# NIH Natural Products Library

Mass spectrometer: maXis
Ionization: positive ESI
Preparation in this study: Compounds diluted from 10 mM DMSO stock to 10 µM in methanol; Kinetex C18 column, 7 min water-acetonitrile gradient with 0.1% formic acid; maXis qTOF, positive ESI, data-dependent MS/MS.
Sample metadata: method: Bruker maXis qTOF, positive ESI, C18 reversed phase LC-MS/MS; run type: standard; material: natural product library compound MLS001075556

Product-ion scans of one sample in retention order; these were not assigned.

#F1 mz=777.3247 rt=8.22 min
m/z | intensity
:-: | :-:
129.1225 | 24
175.0822 | 26
197.9751 | 26
243.9496 | 30
281.1846 | 33
319.8625 | 26
383.0960 | 29
401.1811 | 24
419.2063 | 24
421.1441 | 24
437.2196 | 28
439.1360 | 31
440.1543 | 36
444.7174 | 25
523.3604 | 26
718.0360 | 25
774.5300 | 25
775.5366 | 100

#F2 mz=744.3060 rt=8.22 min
m/z | intensity
:-: | :-:
159.0810 | 29
177.0921 | 34
187.0754 | 34
205.0862 | 55
233.0799 | 40
234.1493 | 33
251.0898 | 85
269.1020 | 66
403.2093 | 42
463.2271 | 28
515.3467 | 27
518.2743 | 27
576.3452 | 28
630.3994 | 41
684.5181 | 30
687.4756 | 100
688.4748 | 31
742.5246 | 48

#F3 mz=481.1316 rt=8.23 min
m/z | intensity
:-: | :-:
116.0553 | 85
129.9856 | 65
148.1031 | 74
162.9820 | 35
172.1164 | 100
185.8913 | 96
257.2600 | 67
261.0986 | 54
270.2496 | 93
371.1726 | 78
394.3538 | 89
434.2865 | 54
478.2881 | 83
478.3622 | 37

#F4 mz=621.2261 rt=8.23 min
m/z | intensity
:-: | :-:
160.9658 | 52
184.8901 | 53
185.1323 | 53
228.1340 | 77
266.9649 | 47
309.3325 | 76
309.3640 | 51
310.3169 | 61
318.0781 | 51
375.1943 | 57
400.4120 | 53
618.4033 | 100
618.4500 | 56
618.5228 | 52
618.7159 | 66
618.9189 | 52
619.3424 | 51
619.4363 | 66

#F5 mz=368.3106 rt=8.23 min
m/z | intensity
:-: | :-:
116.9984 | 40
126.9740 | 55
142.1548 | 78
150.0910 | 89
166.9776 | 49
198.1348 | 100
227.1850 | 64
240.1780 | 95
242.0973 | 64
248.1015 | 82
281.1212 | 49
285.1063 | 65
299.0545 | 73
318.2414 | 49
326.7549 | 44
361.1529 | 85
366.3189 | 78
366.6961 | 58

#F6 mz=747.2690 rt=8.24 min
m/z | intensity
:-: | :-:
159.0783 | 42
187.0732 | 52
205.0866 | 47
215.0671 | 21
233.0805 | 44
251.0907 | 66
269.1023 | 84
403.2104 | 19
515.3330 | 18
572.3906 | 29
575.3503 | 19
687.4774 | 33
688.4775 | 19
693.3555 | 22
709.3792 | 100
710.3843 | 27
744.5400 | 31
745.5436 | 33

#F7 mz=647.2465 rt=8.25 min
m/z | intensity
:-: | :-:
116.0532 | 41
121.0129 | 37
123.0156 | 46
137.0072 | 55
197.9780 | 36
211.0586 | 70
223.0582 | 39
239.7835 | 39
266.1495 | 45
303.1550 | 37
352.9061 | 36
363.1832 | 65
368.2988 | 39
407.1871 | 36
508.3040 | 48
535.3273 | 100
536.3300 | 40
587.4152 | 78

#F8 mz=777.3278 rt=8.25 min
m/z | intensity
:-: | :-:
130.9883 | 38
175.0270 | 22
179.0655 | 22
184.8860 | 23
193.0855 | 25
212.0942 | 22
216.9183 | 23
290.1763 | 24
551.2883 | 22
660.1097 | 22
663.4064 | 47
664.4172 | 30
688.3038 | 29
708.4582 | 28
728.6025 | 21
740.0362 | 21
775.5287 | 100
775.6001 | 25

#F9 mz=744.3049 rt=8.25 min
m/z | intensity
:-: | :-:
187.0736 | 26
205.0838 | 50
215.0695 | 27
233.0817 | 49
251.0900 | 100
253.1017 | 21
269.1042 | 78
270.1064 | 19
305.1692 | 16
308.1519 | 20
460.2601 | 24
463.2265 | 24
515.3311 | 18
575.3554 | 19
630.4002 | 19
687.4773 | 50
688.4809 | 19
742.5215 | 63

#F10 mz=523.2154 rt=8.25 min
m/z | intensity
:-: | :-:
119.8661 | 63
129.9879 | 63
130.1650 | 80
148.0862 | 74
178.0416 | 63
184.8895 | 100
192.1188 | 74
269.1352 | 85
270.3185 | 83
284.8679 | 67
298.3530 | 59
299.3507 | 87
385.1817 | 93
441.3573 | 63
481.2924 | 63
506.9095 | 65
521.3022 | 83
521.3819 | 67

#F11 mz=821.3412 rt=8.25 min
m/z | intensity
:-: | :-:
191.9257 | 54
193.0772 | 57
193.1049 | 53
201.8472 | 51
231.9284 | 58
243.9435 | 100
244.8430 | 55
252.8694 | 54
371.1996 | 55
387.2483 | 60
399.1428 | 61
609.4141 | 49
733.5402 | 53
757.4600 | 63
761.5604 | 64
787.5656 | 53
818.5642 | 58
819.5360 | 52

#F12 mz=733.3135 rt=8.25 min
m/z | intensity
:-: | :-:
135.0048 | 69
163.1093 | 72
166.0916 | 76
169.0440 | 72
208.1351 | 79
243.9373 | 100
258.9068 | 69
270.9832 | 76
275.1336 | 78
293.1710 | 75
302.1499 | 76
467.1076 | 70
484.8353 | 84
503.3310 | 84
583.1094 | 70
597.3831 | 70
686.9833 | 88
730.5189 | 85

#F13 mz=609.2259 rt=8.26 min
m/z | intensity
:-: | :-:
128.0100 | 25
184.8867 | 74
200.8588 | 26
258.1484 | 25
267.0006 | 58
282.2716 | 26
283.2613 | 100
284.2734 | 37
285.0052 | 42
329.2550 | 25
354.4107 | 26
371.1565 | 33
380.2190 | 27
606.3926 | 36
606.4336 | 32
606.7300 | 26
607.4156 | 27
607.4705 | 29

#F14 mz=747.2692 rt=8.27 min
m/z | intensity
:-: | :-:
187.0751 | 26
205.0870 | 36
223.0949 | 24
233.0786 | 50
234.1463 | 20
251.0911 | 79
252.0949 | 27
269.1016 | 59
575.3534 | 39
636.3798 | 21
684.5123 | 19
687.4794 | 49
688.4829 | 39
693.3409 | 23
709.3779 | 100
710.3859 | 33
744.5340 | 24
745.5487 | 26

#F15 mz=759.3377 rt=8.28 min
m/z | intensity
:-: | :-:
129.9857 | 31
196.1453 | 26
327.8966 | 34
360.1932 | 28
423.2180 | 30
424.1949 | 37
532.6675 | 30
535.3267 | 81
536.3195 | 38
641.8853 | 28
647.4484 | 98
647.5153 | 29
648.4539 | 100
649.4367 | 32
706.2618 | 27
730.4683 | 31
756.5318 | 68
757.4667 | 58

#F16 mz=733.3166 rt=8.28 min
m/z | intensity
:-: | :-:
108.9776 | 46
111.0568 | 50
184.8915 | 52
208.1400 | 56
226.9407 | 66
237.9964 | 54
250.1452 | 40
272.9165 | 62
293.1665 | 44
294.1713 | 74
382.1582 | 43
519.9199 | 45
524.3859 | 41
573.8138 | 63
676.1036 | 58
676.1761 | 49
730.5150 | 100
731.5421 | 50

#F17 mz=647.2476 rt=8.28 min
m/z | intensity
:-: | :-:
135.0072 | 39
137.0090 | 60
147.1191 | 40
173.0108 | 36
181.0445 | 36
201.1072 | 34
211.0617 | 60
226.9518 | 55
293.0586 | 40
363.1799 | 53
423.2056 | 38
473.9372 | 37
474.2362 | 36
535.3197 | 100
536.3362 | 35
587.4236 | 82
590.4282 | 38
645.4866 | 52

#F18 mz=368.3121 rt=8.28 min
m/z | intensity
:-: | :-:
166.9906 | 59
169.1373 | 55
181.1543 | 55
184.9051 | 100
204.2608 | 29
209.1395 | 16
253.1113 | 45
267.0010 | 41
268.2578 | 54
270.1354 | 39
308.3290 | 67
312.1149 | 37
322.3093 | 42
324.3113 | 46
325.1813 | 49
325.3392 | 80
362.6677 | 43

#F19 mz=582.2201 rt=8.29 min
m/z | intensity
:-: | :-:
144.0716 | 100
158.9651 | 77
199.1026 | 63
200.1037 | 71
242.9530 | 58
252.8739 | 56
262.8545 | 76
274.2563 | 69
311.2892 | 65
316.2849 | 61
319.1726 | 60
383.3068 | 66
393.1536 | 76
539.3766 | 66
547.3795 | 71
548.2833 | 61
552.3645 | 65
579.6738 | 68

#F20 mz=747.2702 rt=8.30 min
m/z | intensity
:-: | :-:
177.0928 | 15
187.0742 | 35
205.0862 | 41
215.0685 | 27
233.0814 | 35
244.1325 | 15
251.0912 | 63
269.1009 | 64
403.2057 | 17
575.3497 | 23
687.4816 | 35
688.4843 | 34
693.3489 | 41
709.3818 | 100
710.3824 | 24
711.3830 | 26
744.5392 | 43
745.5381 | 18

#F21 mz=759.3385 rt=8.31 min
m/z | intensity
:-: | :-:
135.0025 | 19
151.0778 | 18
158.9682 | 22
170.1067 | 16
279.1678 | 17
291.2317 | 20
423.1976 | 45
425.8668 | 17
436.3131 | 18
486.3660 | 18
517.2999 | 18
518.3280 | 18
535.3125 | 68
536.3314 | 24
647.4512 | 100
757.0032 | 18
757.0471 | 18
757.5271 | 22

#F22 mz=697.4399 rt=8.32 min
m/z | intensity
:-: | :-:
216.9122 | 16
219.2753 | 12
234.9755 | 12
311.2932 | 36
312.3028 | 19
314.1360 | 13
360.3206 | 100
361.1980 | 13
361.3317 | 25
362.3303 | 13
474.2961 | 12
569.8152 | 13
584.2244 | 15
619.3741 | 15
653.3197 | 17
655.3143 | 29
695.4937 | 19
697.4431 | 12

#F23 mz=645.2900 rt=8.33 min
m/z | intensity
:-: | :-:
121.0134 | 51
121.8989 | 37
129.9968 | 34
137.0062 | 73
137.0613 | 37
139.0021 | 43
149.0613 | 40
151.0409 | 30
153.0067 | 51
193.0475 | 40
211.0636 | 57
216.9181 | 32
337.8489 | 30
373.2981 | 32
391.3050 | 100
471.0984 | 41
536.3327 | 52
587.4288 | 30

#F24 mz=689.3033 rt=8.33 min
m/z | intensity
:-: | :-:
123.1237 | 54
158.9523 | 42
158.9718 | 51
184.8804 | 39
196.0920 | 47
214.9732 | 57
216.9240 | 96
226.9409 | 42
243.9494 | 54
277.2071 | 42
308.3006 | 41
347.1194 | 53
353.2610 | 46
435.1037 | 43
686.4393 | 100
686.9409 | 41
687.4783 | 40
687.5565 | 41

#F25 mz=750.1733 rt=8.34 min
m/z | intensity
:-: | :-:
189.0907 | 5
233.0814 | 5
251.0911 | 15
631.4200 | 4
653.3204 | 5
654.3224 | 5
688.4809 | 6
693.3444 | 21
694.3495 | 11
695.3425 | 12
696.3440 | 5
709.3762 | 100
710.3814 | 53
711.3805 | 61
712.3794 | 22
713.3908 | 5
747.4952 | 15
748.5006 | 9

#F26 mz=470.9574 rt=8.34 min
m/z | intensity
:-: | :-:
107.9617 | 13
108.9607 | 8
116.0539 | 70
119.8420 | 11
128.1427 | 10
129.9865 | 11
143.0340 | 9
154.1756 | 13
172.1148 | 100
184.8886 | 10
200.8613 | 10
206.0792 | 10
252.0511 | 11
279.9042 | 12
427.3130 | 17
455.1314 | 9
469.2726 | 10
469.4364 | 9

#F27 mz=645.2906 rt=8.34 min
m/z | intensity
:-: | :-:
121.0131 | 88
137.0082 | 85
138.0063 | 65
152.9999 | 65
171.0109 | 100
172.1214 | 65
211.0636 | 91
251.0568 | 71
257.0363 | 64
373.1803 | 63
373.2913 | 64
391.2881 | 83
391.3023 | 80
392.2996 | 64
535.3435 | 73
587.4297 | 72
642.4093 | 58
642.9243 | 64

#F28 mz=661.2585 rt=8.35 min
m/z | intensity
:-: | :-:
116.0530 | 31
151.0873 | 34
158.9669 | 32
179.0648 | 32
226.0642 | 30
265.0663 | 55
300.8742 | 31
373.2918 | 32
394.3177 | 32
437.2080 | 38
444.3015 | 33
474.3132 | 36
499.4307 | 31
549.3293 | 100
550.3362 | 44
601.4500 | 60
602.4535 | 34
659.4910 | 40

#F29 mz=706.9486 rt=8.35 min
m/z | intensity
:-: | :-:
107.9658 | 66
158.9607 | 100
197.8601 | 63
213.1037 | 63
226.9473 | 83
266.9939 | 63
306.2769 | 93
321.1947 | 62
343.0137 | 63
353.2458 | 80
391.1741 | 69
396.9142 | 61
454.8300 | 66
458.8713 | 62
505.4310 | 65
560.4704 | 75
628.3964 | 59
704.4895 | 59

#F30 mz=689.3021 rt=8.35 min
m/z | intensity
:-: | :-:
181.1245 | 80
221.9683 | 83
243.9462 | 82
250.8928 | 70
318.8875 | 100
353.2608 | 72
360.8688 | 67
446.8558 | 80
600.1386 | 67
637.2934 | 73
653.3200 | 93
654.3837 | 68
659.3878 | 82
667.4463 | 73
686.1165 | 98
686.4409 | 98
686.9509 | 67
687.4480 | 78

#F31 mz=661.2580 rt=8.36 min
m/z | intensity
:-: | :-:
179.0688 | 33
197.0760 | 15
198.0926 | 14
207.0659 | 21
225.0758 | 46
226.0811 | 18
251.0884 | 14
352.9617 | 15
377.1835 | 24
378.3154 | 15
437.2092 | 19
437.2900 | 15
489.3152 | 16
549.3389 | 100
550.3376 | 28
601.4406 | 19
602.4502 | 18
658.4174 | 14

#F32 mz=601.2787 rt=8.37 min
m/z | intensity
:-: | :-:
129.9832 | 31
131.8757 | 31
178.9991 | 37
179.9986 | 36
196.9795 | 31
197.0127 | 33
213.0079 | 36
216.9972 | 32
228.9974 | 35
309.9802 | 34
372.8153 | 42
541.4576 | 29
564.2653 | 31
598.3936 | 100
598.5261 | 42
598.8900 | 45
599.3772 | 30
599.4590 | 38

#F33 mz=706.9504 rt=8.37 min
m/z | intensity
:-: | :-:
129.9900 | 58
135.0023 | 57
157.1055 | 57
162.0508 | 76
184.9101 | 66
228.9582 | 58
243.9432 | 88
266.9745 | 84
281.9960 | 61
282.9024 | 72
294.9453 | 70
296.9208 | 77
313.1560 | 70
443.1864 | 64
494.8336 | 65
523.8518 | 58
641.5867 | 58
699.9909 | 100

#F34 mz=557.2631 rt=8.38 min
m/z | intensity
:-: | :-:
128.9528 | 47
143.0793 | 57
158.9595 | 100
208.0525 | 46
225.0420 | 61
233.0114 | 56
247.0522 | 47
281.7854 | 52
284.8138 | 49
311.2973 | 66
387.2478 | 51
412.3152 | 49
493.2499 | 48
513.3955 | 53
525.3698 | 55
532.2946 | 62
553.8842 | 55
554.8776 | 47

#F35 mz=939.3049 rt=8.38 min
m/z | intensity
:-: | :-:
158.9622 | 80
217.1012 | 88
229.0094 | 68
231.0137 | 100
243.9443 | 75
260.9279 | 78
273.1429 | 80
274.1141 | 76
314.8790 | 85
329.2417 | 73
345.9264 | 76
369.1161 | 85
382.2625 | 85
439.4486 | 86
506.3623 | 83
555.3887 | 75
579.7398 | 85
662.4253 | 73

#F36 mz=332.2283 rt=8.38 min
m/z | intensity
:-: | :-:
119.0828 | 35
240.2691 | 100
241.2741 | 24
261.1241 | 23
269.2590 | 23
302.1738 | 37
318.2021 | 17
330.1704 | 22

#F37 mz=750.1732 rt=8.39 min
m/z | intensity
:-: | :-:
205.0836 | 4
251.0895 | 15
252.0943 | 4
631.4216 | 4
653.3201 | 5
654.3181 | 5
693.3469 | 22
694.3444 | 8
695.3448 | 16
696.3597 | 5
709.3787 | 100
710.3785 | 55
711.3782 | 39
712.3834 | 18
747.4887 | 9
747.5460 | 4
748.5088 | 6
748.5245 | 5

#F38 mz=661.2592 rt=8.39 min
m/z | intensity
:-: | :-:
129.1111 | 12
151.0737 | 17
179.0738 | 39
197.0765 | 22
207.0654 | 12
225.0748 | 34
261.1692 | 11
265.0705 | 12
307.0822 | 12
367.8516 | 13
377.1879 | 26
419.2042 | 14
437.2171 | 25
438.2153 | 23
549.3354 | 100
550.3420 | 26
551.3378 | 16
601.4427 | 31

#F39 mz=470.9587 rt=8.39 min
m/z | intensity
:-: | :-:
103.8532 | 14
116.0531 | 54
117.0587 | 20
128.1427 | 9
156.9509 | 12
171.8318 | 10
172.1147 | 100
173.1160 | 11
174.1059 | 15
175.0213 | 11
215.9460 | 9
220.1161 | 10
286.0411 | 13
411.2047 | 9
436.0050 | 11
456.0578 | 9
468.3679 | 11
469.3845 | 31

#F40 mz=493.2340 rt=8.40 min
m/z | intensity
:-: | :-:
132.9888 | 48
135.0001 | 32
157.0132 | 35
175.9576 | 60
184.8849 | 47
260.7705 | 32
269.1378 | 34
288.2265 | 30
295.0820 | 40
300.0499 | 35
346.7858 | 37
381.2603 | 100
382.2789 | 35
422.2187 | 31
436.1297 | 35
448.2497 | 32
479.1980 | 48
491.3144 | 43

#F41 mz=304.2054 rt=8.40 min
m/z | intensity
:-: | :-:
100.0731 | 38
172.1189 | 58
212.2377 | 100
213.2404 | 51
242.1963 | 47
258.1002 | 47
264.2078 | 40
274.1339 | 52
287.2205 | 6
290.2099 | 35
302.1635 | 37

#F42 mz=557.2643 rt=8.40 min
m/z | intensity
:-: | :-:
132.9773 | 40
135.0024 | 62
195.0566 | 45
255.9336 | 40
303.1017 | 45
306.2770 | 41
313.2970 | 37
316.2171 | 39
381.2749 | 43
493.3782 | 49
514.4108 | 57
529.4974 | 47
553.8870 | 59
554.3712 | 100
554.8812 | 54
555.0231 | 41
555.3599 | 40
555.3859 | 51

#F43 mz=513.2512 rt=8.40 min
m/z | intensity
:-: | :-:
116.0552 | 38
135.0047 | 35
158.9625 | 100
172.1141 | 48
174.1117 | 32
184.8940 | 35
214.0666 | 43
226.9512 | 37
226.9780 | 34
241.9981 | 39
253.2819 | 43
277.7807 | 34
388.2708 | 34
397.8631 | 35
426.8156 | 32
443.1320 | 42
511.3323 | 32
511.3720 | 50

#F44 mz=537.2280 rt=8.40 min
m/z | intensity
:-: | :-:
107.9691 | 80
117.0565 | 64
129.9886 | 69
132.9865 | 72
137.1196 | 54
158.9628 | 100
184.8912 | 59
199.0405 | 67
293.1808 | 67
437.2402 | 72
441.2947 | 61
449.1519 | 71
458.3047 | 67
460.0106 | 72
495.3164 | 66
529.8821 | 62
534.3467 | 82
535.5553 | 74

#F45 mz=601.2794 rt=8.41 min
m/z | intensity
:-: | :-:
141.1291 | 32
158.9656 | 35
161.1299 | 32
164.9838 | 36
179.0026 | 80
180.9823 | 46
194.9953 | 100
196.9765 | 37
197.0128 | 56
198.9928 | 46
210.9910 | 46
226.9474 | 37
231.0439 | 40
243.9339 | 52
354.1481 | 45
569.3734 | 34
598.3825 | 82
599.4055 | 33

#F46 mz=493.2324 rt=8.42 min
m/z | intensity
:-: | :-:
184.0939 | 21
184.8859 | 17
242.2831 | 20
243.1265 | 18
269.1383 | 29
270.1319 | 16
270.3151 | 17
271.2518 | 20
296.0916 | 18
297.8065 | 17
336.8000 | 18
358.1334 | 14
381.2624 | 100
381.8972 | 19
382.2655 | 43
409.1733 | 15
491.3426 | 17
491.6603 | 21

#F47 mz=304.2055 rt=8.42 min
m/z | intensity
:-: | :-:
134.0975 | 35
146.8680 | 37
212.2372 | 100
286.1187 | 35

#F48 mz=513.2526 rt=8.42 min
m/z | intensity
:-: | :-:
107.9669 | 51
108.0797 | 46
122.0968 | 51
158.9658 | 100
172.1164 | 50
242.9373 | 45
260.1186 | 52
322.2625 | 56
326.8988 | 48
408.7789 | 50
417.6674 | 60
440.4341 | 45
443.1323 | 59
482.3178 | 68
484.7080 | 45
510.3475 | 79
511.3281 | 56
511.4272 | 49

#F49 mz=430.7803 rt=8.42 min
m/z | intensity
:-: | :-:
129.9901 | 44
136.1171 | 64
158.9656 | 93
158.9947 | 96
164.9188 | 80
184.8914 | 82
226.9571 | 49
292.7143 | 38
297.2640 | 56
311.2955 | 62
312.2875 | 100
313.2971 | 58
343.1302 | 95
371.1535 | 49
376.2166 | 69
384.3904 | 56
428.3221 | 73
429.2494 | 47

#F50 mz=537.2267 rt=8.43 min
m/z | intensity
:-: | :-:
122.0968 | 54
125.0570 | 64
133.9892 | 58
197.9723 | 51
207.8776 | 53
230.2552 | 82
249.8759 | 58
270.1352 | 60
275.2656 | 54
282.2770 | 58
300.0983 | 76
337.8784 | 64
431.1979 | 58
441.2950 | 57
450.2960 | 63
467.2231 | 64
534.3195 | 57
535.3345 | 100

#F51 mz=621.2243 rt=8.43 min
m/z | intensity
:-: | :-:
107.9639 | 45
147.0876 | 51
162.0610 | 64
197.9713 | 53
242.9652 | 52
265.9448 | 45
269.2265 | 49
275.2887 | 46
283.2542 | 41
301.0438 | 46
340.3596 | 42
473.1095 | 55
474.8731 | 43
485.3698 | 50
617.4788 | 42
618.4255 | 84
619.3857 | 100
619.4412 | 87

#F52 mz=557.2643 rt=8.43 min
m/z | intensity
:-: | :-:
185.8886 | 72
243.9527 | 98
246.1831 | 63
255.1416 | 68
260.1186 | 86
343.1449 | 82
371.1841 | 67
381.2712 | 72
419.1451 | 67
469.8770 | 89
481.3224 | 70
527.3428 | 86
532.3593 | 79
553.8705 | 74
554.3651 | 86
554.9066 | 100
555.3698 | 68
555.4302 | 68

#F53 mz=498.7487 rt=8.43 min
m/z | intensity
:-: | :-:
119.9903 | 34
128.1406 | 60
129.9903 | 35
138.0535 | 42
158.9671 | 39
159.9699 | 36
160.9708 | 49
172.1112 | 35
204.0957 | 37
207.0950 | 46
226.9502 | 100
336.1210 | 33
354.1034 | 48
433.3413 | 51
454.1941 | 44
458.3348 | 36
496.4779 | 34
496.8239 | 58

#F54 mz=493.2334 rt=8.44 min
m/z | intensity
:-: | :-:
128.1383 | 17
129.9901 | 19
156.8986 | 17
175.8520 | 17
205.0834 | 20
223.1393 | 20
252.8798 | 24
269.1311 | 43
271.3213 | 21
278.0395 | 17
307.0334 | 17
366.2159 | 16
375.1725 | 16
378.2032 | 20
381.2633 | 100
382.2617 | 31
490.8043 | 20
491.3556 | 24

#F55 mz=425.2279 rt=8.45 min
m/z | intensity
:-: | :-:
102.8921 | 88
108.9421 | 10
111.0818 | 40
132.9842 | 92
136.9449 | 76
184.8858 | 80
185.8885 | 82
270.3150 | 84
341.2817 | 100
357.1245 | 36
379.7957 | 60
387.8945 | 84
423.2009 | 58
425.2218 | 42

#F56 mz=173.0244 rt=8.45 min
m/z | intensity
:-: | :-:
117.0578 | 41
145.0742 | 50
146.0730 | 43
155.0567 | 44
156.0720 | 51
157.0859 | 44
159.0871 | 100
160.0983 | 34
170.1039 | 40

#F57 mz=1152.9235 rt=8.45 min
m/z | intensity
:-: | :-:
150.0397 | 27
175.9523 | 30
207.0376 | 27
216.9208 | 25
226.9514 | 34
265.9707 | 41
304.0589 | 31
326.9634 | 27
357.0756 | 28
360.0038 | 24
362.9159 | 31
373.1038 | 27
391.8990 | 27
429.1007 | 26
493.3972 | 29
507.1331 | 24
702.8481 | 24
1151.2737 | 100

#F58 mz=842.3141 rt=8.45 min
m/z | intensity
:-: | :-:
107.0764 | 46
212.0679 | 43
226.9555 | 53
227.1399 | 50
254.1511 | 100
282.1498 | 57
283.1570 | 68
300.1487 | 59
319.1686 | 45
328.1611 | 66
346.1595 | 63
364.1703 | 50
382.1848 | 45
403.2045 | 59
498.2825 | 53
610.4150 | 63
723.5233 | 52
783.5737 | 46

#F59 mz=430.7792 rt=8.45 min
m/z | intensity
:-: | :-:
155.0843 | 34
158.9626 | 100
159.9623 | 30
170.9434 | 28
226.9450 | 26
229.2897 | 9
311.2980 | 64
312.0898 | 47
312.2798 | 26
312.3114 | 26
326.1685 | 25
360.3060 | 4
375.3213 | 10

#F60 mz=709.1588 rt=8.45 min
m/z | intensity
:-: | :-:
114.9963 | 57
129.9855 | 47
161.0162 | 39
223.0878 | 39
242.9185 | 36
250.8930 | 36
265.9544 | 40
310.3063 | 35
405.6581 | 39
476.3225 | 38
481.2960 | 36
505.0287 | 35
507.1196 | 39
705.9699 | 37
706.4750 | 53
706.5340 | 53
707.4576 | 100
707.5033 | 58
